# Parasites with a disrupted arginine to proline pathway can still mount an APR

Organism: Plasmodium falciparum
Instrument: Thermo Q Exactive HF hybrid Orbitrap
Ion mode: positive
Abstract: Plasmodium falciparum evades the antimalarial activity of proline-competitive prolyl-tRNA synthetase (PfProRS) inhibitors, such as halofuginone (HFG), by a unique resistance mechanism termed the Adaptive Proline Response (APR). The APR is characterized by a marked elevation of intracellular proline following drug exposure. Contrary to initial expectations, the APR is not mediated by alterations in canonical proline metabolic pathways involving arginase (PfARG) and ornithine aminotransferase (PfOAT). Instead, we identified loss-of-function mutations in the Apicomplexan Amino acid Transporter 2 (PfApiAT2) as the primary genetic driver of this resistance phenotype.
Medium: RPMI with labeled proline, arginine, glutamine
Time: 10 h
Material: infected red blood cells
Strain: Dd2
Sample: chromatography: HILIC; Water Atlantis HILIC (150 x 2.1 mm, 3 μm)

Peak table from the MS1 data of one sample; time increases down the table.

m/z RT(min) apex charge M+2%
141.958 13.22 6.3e5 - -
118.065 13.22 5.8e5 - -
102.128 13.22 4.4e5 - -
167.013 13.24 4.8e5 - -
118.065 13.25 5.8e5 - -
100.076 13.27 2.5e6 - -
125.986 13.28 1.4e6 - -
158.027 13.31 2.1e6 - -
187.225 13.32 1.1e6 - -
797.053 13.32 4.9e5 - -
216.085 13.33 1.4e6 - -
757.401 13.33 4.5e5 - -
797.106 13.34 5.3e5 - -
796.948 13.34 4.9e5 - -
797.001 13.35 6.0e5 - -
757.200 13.35 5.6e5 - -
757.451 13.36 4.1e5 - -
158.027 13.37 2.2e6 - -
757.350 13.38 5.8e5 - -
757.250 13.38 5.6e5 - -
797.211 13.38 4.8e5 1 -
198.185 13.38 3.3e6 - -
797.264 13.40 4.8e5 - -
182.985 13.40 5.3e5 1 -
757.300 13.41 6.3e5 - -
797.158 13.42 4.6e5 - -
167.013 13.43 5.6e5 - -
198.185 13.45 3.6e6 - -
100.075 13.45 2.6e6 - -
216.085 13.45 1.4e6 - -
130.159 13.50 5.8e5 - -
129.139 13.50 4.5e5 - -
141.958 13.50 7.6e5 1 -
158.027 13.51 2.7e6 - -
216.085 13.51 1.5e6 - -
182.985 13.53 5.0e5 - -
158.027 13.54 2.2e6 - -
158.027 13.57 2.3e6 - -
100.076 13.58 2.5e6 - -
158.027 13.61 2.4e6 - -
100.075 13.61 2.5e6 - -
118.065 13.61 5.6e5 - -
100.076 13.62 2.7e6 - -
125.986 13.62 1.4e6 - -
172.133 13.62 1.0e6 - -
167.013 13.62 4.7e5 - -
129.139 13.62 4.2e5 - -
158.027 13.63 2.1e6 - -
100.076 13.64 2.6e6 - -
214.093 13.65 5.0e5 - -
100.076 13.66 2.5e6 - -
118.065 13.66 5.6e5 - -
158.027 13.66 2.7e6 - -
187.225 13.66 1.2e6 - -
141.000 13.66 9.2e5 - -
129.102 13.68 8.0e5 1 -
158.027 13.69 2.4e6 - -
84.960 13.70 6.6e5 - -
118.086 13.71 8.3e5 - -
182.985 13.71 6.3e5 - -
158.027 13.71 2.8e6 - -
196.170 13.72 2.7e6 - -
172.133 13.72 9.6e5 - -
129.102 13.72 7.0e5 - -
214.093 13.72 4.8e5 - -
198.185 13.73 3.7e6 - -
100.075 13.73 2.7e6 - -
182.985 13.73 6.4e5 - -
74.096 13.75 9.5e5 - -
129.139 13.76 4.9e5 - -
118.086 13.76 8.4e5 - -
147.168 13.76 5.9e5 1 -
158.027 13.76 2.3e6 - -
100.075 13.77 2.7e6 - -
118.086 13.77 8.9e5 - -
198.185 13.78 3.7e6 - -
216.085 13.78 1.5e6 - -
118.086 13.79 9.2e5 - -
182.985 13.79 6.7e5 1 -
100.076 13.80 2.4e6 - -
158.027 13.82 2.5e6 - -
216.085 13.82 1.5e6 - -
182.985 13.83 6.0e5 - -
100.076 13.83 2.6e6 - -
187.225 13.83 1.4e6 - -
129.139 13.83 5.0e5 - -
216.085 13.84 1.5e6 - -
198.185 13.85 3.9e6 1 -
196.169 13.85 2.7e6 - -
100.075 13.85 2.6e6 - -
167.013 13.85 4.7e5 - -
141.958 13.86 9.9e5 - -
172.133 13.86 9.7e5 - -
118.086 13.86 9.2e5 - -
130.159 13.86 7.2e5 - -
182.985 13.86 6.8e5 1 -
163.133 13.86 4.5e5 - -
100.076 13.86 2.7e6 - -
172.133 13.87 8.9e5 - -
196.169 13.88 2.7e6 - -
